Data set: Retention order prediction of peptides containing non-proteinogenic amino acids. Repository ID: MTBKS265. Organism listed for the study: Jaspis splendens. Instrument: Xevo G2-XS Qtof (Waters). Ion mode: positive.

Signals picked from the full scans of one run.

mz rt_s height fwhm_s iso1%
86.096 112 1.1e3 3 -
132.102 112 3.0e3 3 -
186.957 113 9.3e2 4 -
145.932 113 9.1e2 2 -
268.100 113 8.1e2 2 -
158.961 113 1.3e3 5 -
137.050 113 6.8e2 1 -
137.045 114 9.4e2 3 7
310.114 118 1.2e3 4 -
158.959 118 1.1e3 1 -
141.956 119 6.8e2 1 -
201.069 119 2.1e4 4 -
202.071 120 2.4e3 3 -
203.065 120 1.2e3 1 -
141.958 122 7.7e2 11 -
186.956 123 1.0e3 3 -
186.956 125 7.6e2 1 -
145.929 127 6.9e2 4 -
158.963 132 1.8e3 1 -
186.957 133 1.0e3 2 -
158.961 133 1.5e3 14 -
186.954 134 9.2e2 1 -
141.958 134 8.9e2 5 -
145.929 134 6.6e2 7 -
166.086 136 3.5e3 3 18
120.081 137 2.8e3 3 -
141.957 138 7.8e2 2 -
186.956 141 9.4e2 13 -
293.107 141 5.5e3 4 13
292.104 142 3.3e4 4 -
160.061 142 5.8e3 4 12
294.110 142 6.6e2 1 -
217.105 142 1.0e3 2 -
96.963 142 8.0e2 1 -
96.960 144 9.2e2 2 -
192.088 145 2.8e3 3 -
141.957 146 8.6e2 1 -
160.060 146 7.4e2 1 -
293.095 147 9.4e2 1 -
141.959 149 7.8e2 2 -
186.955 150 8.3e2 1 -
325.115 151 3.5e4 5 18
193.071 151 1.8e3 5 -
186.957 153 8.8e2 3 -
158.961 153 1.7e3 22 -
327.119 153 1.0e3 1 -
193.074 154 1.2e3 1 -
96.962 155 8.2e2 1 -
186.956 158 1.0e3 3 -
96.960 159 7.0e2 6 -
229.160 160 6.4e2 1 -
141.959 164 6.2e2 4 -
186.951 166 6.7e2 1 -
141.957 167 7.0e2 5 -
158.961 169 1.5e3 11 8
96.961 169 6.5e2 4 -
158.961 174 1.7e3 12 -
186.956 174 9.6e2 11 -
141.960 178 6.3e2 5 -
261.122 181 1.8e3 1 -
261.124 182 2.3e3 2 18
96.962 184 6.2e2 1 -
130.158 184 6.3e2 2 -
158.961 185 1.5e3 14 -
96.961 186 6.8e2 7 -
186.956 191 7.1e2 1 9
96.962 193 7.3e2 1 -
96.960 194 7.6e2 1 -
186.959 194 7.8e2 2 -
186.955 195 7.9e2 1 10
186.957 197 6.1e2 2 -
186.954 199 8.8e2 0 10
186.956 202 6.8e2 2 -
158.961 203 1.6e3 19 -
186.958 216 8.2e2 1 -
158.957 223 7.7e2 1 -
186.956 225 6.4e2 4 16
186.956 232 6.2e2 3 -
113.962 236 6.2e2 0 -
158.961 244 1.3e3 7 -
158.961 249 1.2e3 6 7
158.960 253 1.1e3 1 -
158.962 255 1.1e3 2 -
158.961 257 1.1e3 4 -
158.958 269 7.0e2 1 -
158.960 270 9.0e2 4 -
158.961 275 1.0e3 2 -
158.963 277 9.8e2 2 -
158.962 287 9.1e2 6 -
158.961 295 1.0e3 9 -
158.964 300 6.3e2 1 15
158.961 304 9.1e2 9 -
158.961 315 7.1e2 3 8
158.958 317 6.4e2 1 -
158.961 319 7.7e2 3 -
158.961 327 8.1e2 6 -
158.959 338 7.7e2 2 -
158.963 339 6.8e2 2 -
158.960 339 6.7e2 2 -
158.961 343 6.6e2 3 -
777.371 346 7.6e2 3 57
158.960 359 6.7e2 4 -
158.963 363 7.4e2 2 -
158.960 365 6.8e2 3 -
226.180 372 1.7e3 5 -
761.372 395 1.6e3 4 34
743.249 447 7.4e2 2 -
741.250 447 9.0e2 5 -
743.243 449 8.6e2 1 -
90.507 458 6.2e2 1 -
111.021 469 8.7e2 2 -
311.187 474 7.4e2 3 -
281.175 490 1.3e3 5 -
281.174 492 1.4e3 5 -
111.019 498 6.5e2 5 -
90.507 500 6.8e2 2 -
415.212 502 6.7e2 2 -
726.294 503 6.9e2 1 -
733.240 504 1.5e3 3 -
732.248 504 6.2e2 1 -
740.296 504 8.5e2 1 -
384.097 504 9.3e2 2 -
742.304 505 8.2e2 2 -
384.090 505 1.1e3 2 -
302.069 505 7.6e2 1 -
383.093 505 7.2e2 1 55
727.283 505 7.1e2 1 -
738.224 505 6.9e2 2 -
739.219 506 7.8e2 2 47
385.094 506 6.2e2 1 -
810.342 506 8.8e2 1 -
741.308 506 6.3e2 3 -
301.072 506 7.5e2 2 -
810.348 507 9.6e2 1 -
302.066 507 8.4e2 2 -
742.298 507 1.1e3 8 -
810.337 508 9.9e2 1 38
301.071 508 7.7e2 1 25
302.070 508 8.8e2 3 27
383.092 508 1.0e3 4 -
301.067 508 8.6e2 4 32
740.302 508 1.3e3 11 -
733.241 509 1.8e3 13 -
733.222 509 6.9e2 1 -
734.246 509 7.1e2 1 -
810.358 510 8.9e2 1 -
738.717 510 7.9e2 1 -
383.090 511 1.0e3 2 -
743.312 511 6.7e2 2 -
732.241 512 7.2e2 1 -
754.317 512 6.3e2 2 -
301.072 512 1.4e3 3 -
738.701 512 6.3e2 1 -
301.066 512 8.7e2 3 42
810.344 512 1.3e3 6 -
383.092 512 1.3e3 3 -
726.287 513 1.8e3 3 -
738.222 513 1.4e3 2 -
739.719 513 1.0e3 3 60
811.339 513 6.6e2 1 -
734.246 513 6.2e2 5 -
737.221 513 6.9e2 2 -
302.068 513 1.1e3 4 33
709.260 513 3.2e4 11 44
731.242 513 1.5e3 13 -
742.301 513 1.5e3 4 -
812.344 513 1.4e3 5 -
738.720 513 9.2e2 2 141
712.261 513 1.3e4 11 24
728.285 513 1.7e3 12 -
384.090 514 1.7e3 4 -
729.288 514 7.9e2 5 -
737.226 514 7.2e2 2 88
383.593 514 6.4e2 1 -
727.291 514 8.2e2 1 -
384.594 514 7.2e2 3 77
731.246 515 1.5e3 1 -
301.071 515 7.6e2 2 -
742.307 516 9.4e2 1 -
731.241 516 1.4e3 3 54
742.298 516 9.8e2 3 -
90.507 517 7.4e2 1 -
383.096 517 7.2e2 2 -
712.268 519 2.0e3 1 -
731.251 519 9.5e2 1 -
733.245 519 1.2e3 2 -
731.242 520 8.8e2 2 41
90.508 520 6.7e2 2 -
99.513 521 7.5e2 0 -
111.019 524 6.3e2 4 -
99.512 529 6.3e2 2 -
111.019 531 9.4e2 4 -
99.510 533 8.3e2 0 -
111.020 533 6.6e2 2 -
111.019 534 8.1e2 2 -
99.512 536 6.8e2 3 -
90.506 537 6.5e2 3 -
90.507 539 6.2e2 1 -
90.511 540 6.5e2 1 -
111.018 541 7.9e2 1 -
